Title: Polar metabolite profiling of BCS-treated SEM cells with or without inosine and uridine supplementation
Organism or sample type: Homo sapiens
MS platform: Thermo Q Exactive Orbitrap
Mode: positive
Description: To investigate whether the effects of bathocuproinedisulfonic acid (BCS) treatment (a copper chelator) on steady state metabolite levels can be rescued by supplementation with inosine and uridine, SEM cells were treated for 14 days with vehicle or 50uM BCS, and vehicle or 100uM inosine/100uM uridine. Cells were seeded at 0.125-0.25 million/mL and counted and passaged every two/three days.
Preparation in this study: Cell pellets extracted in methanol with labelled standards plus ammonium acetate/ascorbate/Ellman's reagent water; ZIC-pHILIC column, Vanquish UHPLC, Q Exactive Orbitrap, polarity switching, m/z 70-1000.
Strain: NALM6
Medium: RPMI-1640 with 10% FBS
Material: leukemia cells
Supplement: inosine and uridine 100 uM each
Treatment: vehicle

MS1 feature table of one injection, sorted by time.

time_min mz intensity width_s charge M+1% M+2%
13.83 779.608 8.7e4 8 - - -
13.83 617.697 6.8e4 11 - - -
13.83 711.934 6.1e4 7 - - -
13.83 401.032 6.0e4 32 - - -
13.83 331.029 5.9e4 18 - - -
13.85 175.107 1.7e5 24 - - -
13.85 428.036 9.2e4 18 - - -
13.85 560.108 9.2e4 19 - - -
13.85 706.081 7.2e4 8 - - -
13.85 714.474 6.7e4 18 - - -
13.85 97.991 6.0e4 113 - - -
13.87 157.108 1.3e5 32 - - -
13.89 175.056 3.3e5 5 - - -
13.89 175.180 3.1e5 8 - - -
13.89 712.220 9.2e4 17 - - -
13.91 219.083 1.8e5 25 - - -
13.91 714.893 1.3e5 9 - - -
13.91 87.079 6.4e4 25 - - -
13.91 295.068 6.1e4 24 - - -
13.91 131.129 5.5e4 14 - - -
13.93 184.130 5.1e5 30 - - -
13.93 175.125 5.0e5 28 - - -
13.93 74.024 9.9e4 20 - - -
13.93 73.063 7.7e4 26 - - -
13.93 618.323 6.6e4 24 - - -
13.93 219.109 5.5e4 23 - - -
13.95 185.194 1.3e5 13 - - -
13.95 712.362 1.0e5 11 - - -
13.95 827.754 7.8e4 13 - - -
13.95 680.477 5.5e4 40 - - -
13.97 158.092 8.1e5 31 - - -
13.97 197.101 4.7e5 26 - - -
13.97 70.065 4.0e5 21 - - -
13.97 138.105 2.5e5 33 - - -
13.97 186.134 8.9e4 28 - - -
13.97 229.091 8.7e4 17 - - -
13.97 386.206 7.6e4 23 - - -
13.97 147.055 5.7e4 25 - - -
13.97 193.122 5.2e4 7 - - -
13.99 167.104 2.3e5 30 - - -
13.99 270.148 2.1e5 75 - - -
13.99 253.096 1.1e5 32 - - -
13.99 367.093 7.6e4 107 - - -
13.99 322.295 6.9e4 135 - - -
13.99 317.049 6.6e4 24 - - -
13.99 179.090 6.4e4 23 - - -
14.01 130.097 6.0e5 31 1 7 -
14.01 712.292 6.2e4 9 - - -
14.01 120.102 5.4e4 60 - - -
14.03 175.127 5.6e5 31 - - -
14.03 177.123 3.2e5 27 1 10 -
14.03 75.075 1.6e5 30 - - -
14.03 993.505 1.3e5 7 - - -
14.03 175.143 8.1e4 11 - - -
14.03 122.084 7.7e4 30 - - -
14.03 159.096 6.1e4 32 - - -
14.03 238.115 5.2e4 27 - - -
14.05 207.109 2.1e5 25 - - -
14.05 187.131 1.5e5 30 - - -
14.05 263.104 5.1e4 21 - - -
14.07 706.080 9.1e4 15 - - -
14.07 175.136 7.3e4 9 - - -
14.09 175.113 5.0e5 23 - - -
14.09 157.170 1.1e5 152 - - -
14.09 185.138 9.1e4 25 - - -
14.09 993.905 7.3e4 12 - - -
14.13 175.058 2.8e5 20 - - -
14.13 710.506 1.5e5 17 - - -
14.13 185.061 1.2e5 21 - - -
14.13 711.791 5.1e4 15 - - -
14.19 175.184 1.2e5 15 - - -
14.19 714.809 1.1e5 12 - - -
14.19 185.059 9.1e4 6 - - -
14.19 185.197 5.3e4 5 - - -
14.21 180.066 5.1e4 13 - - -
14.23 220.133 5.1e4 56 - - -
14.27 539.993 5.1e4 14 - - -
14.29 706.510 5.1e4 12 - - -
14.33 175.058 1.4e5 10 - - -
14.33 252.163 8.4e4 38 - - -
14.33 185.061 6.1e4 17 - - -
14.35 712.076 1.1e5 10 - - -
14.35 710.650 5.6e4 6 - - -
14.35 706.368 5.5e4 35 - - -
14.37 526.104 9.1e4 40 - - -
14.37 827.754 8.1e4 57 - - -
14.37 244.023 5.6e4 13 - - -
14.37 391.960 5.0e4 67 - - -
14.47 189.135 2.6e5 29 - - -
14.47 262.050 8.8e4 115 - - -
14.47 714.559 6.6e4 13 - - -
14.47 367.094 5.5e4 8 - - -
14.53 712.363 6.7e4 24 - - -
14.55 714.808 8.2e4 18 - - -
14.57 706.224 8.8e4 18 - - -
14.57 714.975 6.0e4 8 - - -
14.59 714.725 8.8e4 24 - - -
14.63 355.154 2.7e5 140 - - -
14.63 710.650 6.7e4 7 - - -
14.65 993.505 8.0e4 25 - - -
14.69 621.819 9.9e4 56 - - -
14.71 621.192 2.0e5 30 - - -
14.71 160.076 1.2e5 94 - - -
14.81 993.305 5.6e4 10 - - -
14.83 705.938 8.1e4 40 - - -
14.83 371.017 5.5e4 16 - - -
14.93 233.077 7.9e4 145 - - -
14.93 714.892 5.1e4 17 - - -
14.97 368.315 5.4e4 129 - - -
15.07 175.148 6.8e4 136 - - -
15.11 430.000 6.0e5 22 1 16 8
15.11 434.956 3.1e5 22 1 16 -
15.11 450.930 2.7e5 19 - - -
15.11 456.938 1.5e5 23 - - -
15.13 554.905 6.3e4 25 - - -
15.26 166.071 8.5e4 139 - - -
15.31 315.174 8.0e4 144 - - -
15.31 705.939 5.6e4 7 - - -
15.43 618.323 6.8e4 14 - - -
15.45 712.075 5.7e4 22 - - -
15.47 116.045 1.9e5 52 - - -
15.47 238.089 5.1e4 162 - - -
15.49 160.060 5.4e4 169 - - -
15.49 827.754 5.0e4 16 - - -
15.51 206.113 5.3e4 40 - - -
15.53 119.085 2.0e5 117 - - -
15.53 993.706 5.5e4 102 - - -
15.55 134.056 1.8e5 51 - - -
15.59 118.090 7.3e4 17 - - -
15.59 800.995 5.1e4 30 - - -
15.61 236.124 7.6e4 28 - - -
15.61 119.082 6.0e4 115 - - -
15.65 798.997 2.4e5 27 1 36 -
15.65 803.953 5.4e4 30 - - -
15.67 244.023 5.1e4 158 - - -
15.69 706.368 6.0e4 28 - - -
15.71 230.027 6.0e4 142 - - -
15.75 621.067 5.3e4 19 - - -
15.77 618.323 6.4e4 14 - - -
15.81 706.224 7.2e4 17 - - -
15.83 705.937 5.7e4 22 - - -
15.85 618.072 9.9e4 17 - - -
15.85 166.086 6.6e4 310 - - -
15.85 396.915 5.9e4 180 - - -
15.87 993.506 6.5e4 100 - - -
15.93 617.822 1.2e5 25 - - -
15.95 224.979 6.6e4 177 - - -
15.95 621.819 5.7e4 42 - - -
16.03 294.115 5.3e4 180 - - -
16.05 827.755 5.2e4 30 1 55 -
16.09 152.057 6.1e4 154 - - -
16.11 120.066 5.5e5 164 - - -
16.17 176.103 3.3e5 45 - - -
16.17 119.085 2.0e5 69 - - -
16.17 162.087 7.1e4 55 - - -
16.17 705.938 6.2e4 40 - - -
16.19 621.067 6.5e4 13 - - -
16.19 552.101 5.8e4 19 - - -
16.23 706.081 8.1e4 117 - - -
16.23 158.081 6.6e4 138 - - -
16.25 118.090 7.4e4 22 - - -
16.27 138.076 8.0e4 156 - - -
16.33 104.071 5.5e5 164 - - -
16.35 365.105 7.9e4 159 - - -
16.37 232.093 9.8e4 146 - - -
16.37 828.755 5.3e4 24 - - -
16.39 261.121 7.3e4 141 - - -
16.39 328.109 5.3e4 230 - - -
16.49 164.103 5.2e5 52 - - -
16.51 621.066 7.5e4 18 - - -
16.51 621.818 5.5e4 36 - - -
16.53 114.066 6.3e4 166 - - -
16.53 214.099 5.7e4 148 - - -
16.53 112.050 5.1e4 182 - - -
16.55 375.937 8.0e4 112 - - -
16.55 421.000 7.1e4 19 - - -
16.57 118.090 7.0e4 23 - - -
16.57 827.754 5.1e4 14 - - -
16.57 256.983 5.0e4 123 - - -
16.63 145.061 6.4e4 62 - - -
16.63 621.693 6.3e4 25 - - -
16.67 712.219 5.8e4 7 - - -
16.67 618.323 5.4e4 13 - - -
16.67 123.086 5.2e4 10 - - -
16.71 163.071 8.8e5 31 1 6 -
16.77 274.994 5.6e4 121 - - -
16.77 400.887 5.0e4 182 - - -
16.81 351.937 9.3e4 105 - - -
17.11 452.880 5.4e4 109 - - -
17.22 119.086 2.1e5 30 - - -
